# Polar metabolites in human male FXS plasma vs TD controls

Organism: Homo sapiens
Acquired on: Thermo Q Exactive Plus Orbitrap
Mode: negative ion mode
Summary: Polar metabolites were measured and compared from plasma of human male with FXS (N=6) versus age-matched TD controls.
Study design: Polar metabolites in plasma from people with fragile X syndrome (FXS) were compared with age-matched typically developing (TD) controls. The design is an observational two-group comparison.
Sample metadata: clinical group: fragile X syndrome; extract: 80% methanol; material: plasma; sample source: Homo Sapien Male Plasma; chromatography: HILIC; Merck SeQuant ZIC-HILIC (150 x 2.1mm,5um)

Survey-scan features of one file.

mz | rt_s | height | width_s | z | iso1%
197.082 | 5 | 6.5e4 | 12 | - | -
120.065 | 9 | 4.6e5 | 19 | - | -
139.974 | 11 | 7.2e4 | 19 | - | -
138.055 | 12 | 7.0e4 | 19 | - | -
131.035 | 15 | 6.8e5 | 6 | - | -
217.073 | 21 | 7.7e4 | 25 | - | -
94.982 | 21 | 7.1e4 | 14 | - | -
158.054 | 27 | 8.5e4 | 28 | - | -
240.979 | 27 | 8.5e4 | 4 | - | -
218.104 | 27 | 7.4e4 | 20 | - | -
126.030 | 27 | 6.5e4 | 14 | - | -
123.030 | 27 | 6.5e4 | 7 | - | -
187.006 | 28 | 7.8e4 | 49 | - | -
215.093 | 28 | 7.4e4 | 9 | - | -
235.953 | 31 | 6.5e4 | 29 | - | -
94.992 | 37 | 1.2e5 | 84 | - | -
94.982 | 37 | 6.4e4 | 10 | - | -
139.974 | 38 | 7.7e4 | 16 | - | -
76.003 | 40 | 2.6e5 | 9 | - | -
100.998 | 40 | 1.4e5 | 7 | - | -
115.014 | 40 | 1.1e5 | 22 | - | -
76.987 | 40 | 1.0e5 | 4 | - | -
79.029 | 40 | 1.0e5 | 7 | - | -
94.040 | 40 | 9.4e4 | 12 | - | -
137.046 | 40 | 9.0e4 | 12 | - | -
201.089 | 40 | 8.6e4 | 10 | - | -
95.013 | 40 | 8.3e4 | 54 | - | -
139.014 | 40 | 7.8e4 | 16 | - | -
84.019 | 40 | 7.8e4 | 13 | - | -
158.054 | 40 | 7.7e4 | 6 | - | -
121.059 | 40 | 7.5e4 | 6 | - | -
162.041 | 40 | 7.0e4 | 54 | - | -
197.082 | 40 | 6.5e4 | 22 | - | -
187.098 | 41 | 7.2e4 | 25 | - | -
131.035 | 44 | 5.2e5 | 6 | - | -
140.071 | 44 | 6.6e4 | 30 | - | -
148.039 | 46 | 7.9e4 | 16 | - | -
207.012 | 46 | 6.8e4 | 10 | - | -
94.982 | 48 | 6.5e4 | 9 | - | -
187.073 | 50 | 9.6e4 | 6 | - | -
79.029 | 50 | 9.5e4 | 7 | - | -
123.030 | 50 | 8.7e4 | 19 | - | -
217.073 | 50 | 8.3e4 | 14 | - | -
126.030 | 50 | 8.0e4 | 6 | - | -
73.016 | 50 | 8.0e4 | 4 | - | -
123.066 | 50 | 6.9e4 | 6 | - | -
154.061 | 50 | 6.8e4 | 17 | - | -
149.035 | 51 | 1.2e5 | 16 | - | -
106.036 | 51 | 9.3e4 | 38 | - | -
189.041 | 51 | 8.4e4 | 13 | - | -
119.043 | 51 | 7.5e4 | 12 | - | -
125.071 | 51 | 7.0e4 | 12 | - | -
172.051 | 51 | 6.8e4 | 33 | - | -
99.055 | 51 | 6.5e4 | 6 | - | -
178.073 | 51 | 6.5e4 | 38 | - | -
187.081 | 51 | 6.4e4 | 22 | - | -
127.039 | 53 | 6.6e4 | 22 | - | -
144.056 | 57 | 5.9e5 | 16 | - | -
183.067 | 57 | 3.0e5 | 19 | - | -
156.056 | 57 | 2.3e5 | 19 | - | -
228.089 | 57 | 2.1e5 | 13 | - | -
169.051 | 57 | 1.7e5 | 13 | - | -
142.040 | 57 | 1.6e5 | 12 | - | -
243.100 | 57 | 1.5e5 | 10 | - | -
255.100 | 57 | 1.4e5 | 7 | - | -
172.070 | 57 | 1.2e5 | 16 | - | -
242.105 | 57 | 1.2e5 | 6 | - | -
170.046 | 57 | 1.2e5 | 13 | - | -
212.057 | 57 | 1.1e5 | 25 | - | -
115.029 | 57 | 1.0e5 | 14 | - | -
158.054 | 57 | 1.0e5 | 12 | - | -
172.051 | 57 | 9.4e4 | 17 | - | -
92.032 | 57 | 9.2e4 | 13 | - | -
189.089 | 57 | 9.0e4 | 7 | - | -
215.093 | 57 | 8.2e4 | 16 | - | -
135.038 | 57 | 8.1e4 | 12 | - | -
144.066 | 57 | 8.1e4 | 52 | - | -
197.082 | 57 | 8.0e4 | 16 | - | -
168.049 | 57 | 7.5e4 | 10 | - | -
246.100 | 57 | 7.5e4 | 6 | - | -
186.041 | 57 | 7.4e4 | 9 | - | -
160.070 | 57 | 7.0e4 | 22 | - | -
219.088 | 57 | 6.9e4 | 16 | - | -
149.082 | 57 | 6.8e4 | 35 | - | -
108.027 | 57 | 6.6e4 | 6 | - | -
238.085 | 57 | 6.6e4 | 4 | - | -
268.096 | 57 | 6.3e4 | 4 | - | -
94.982 | 59 | 6.9e4 | 10 | - | -
123.901 | 61 | 8.8e4 | 32 | - | -
90.026 | 64 | 7.9e4 | 48 | - | -
136.990 | 66 | 1.1e5 | 54 | - | -
115.029 | 66 | 7.7e4 | 25 | - | -
121.059 | 66 | 6.4e4 | 12 | - | -
215.093 | 67 | 7.9e4 | 12 | - | -
175.025 | 67 | 7.1e4 | 6 | - | -
76.003 | 69 | 2.6e5 | 13 | - | -
94.003 | 69 | 2.4e5 | 19 | - | -
100.998 | 69 | 1.5e5 | 12 | - | -
115.014 | 69 | 1.2e5 | 9 | - | -
97.003 | 69 | 1.2e5 | 27 | - | -
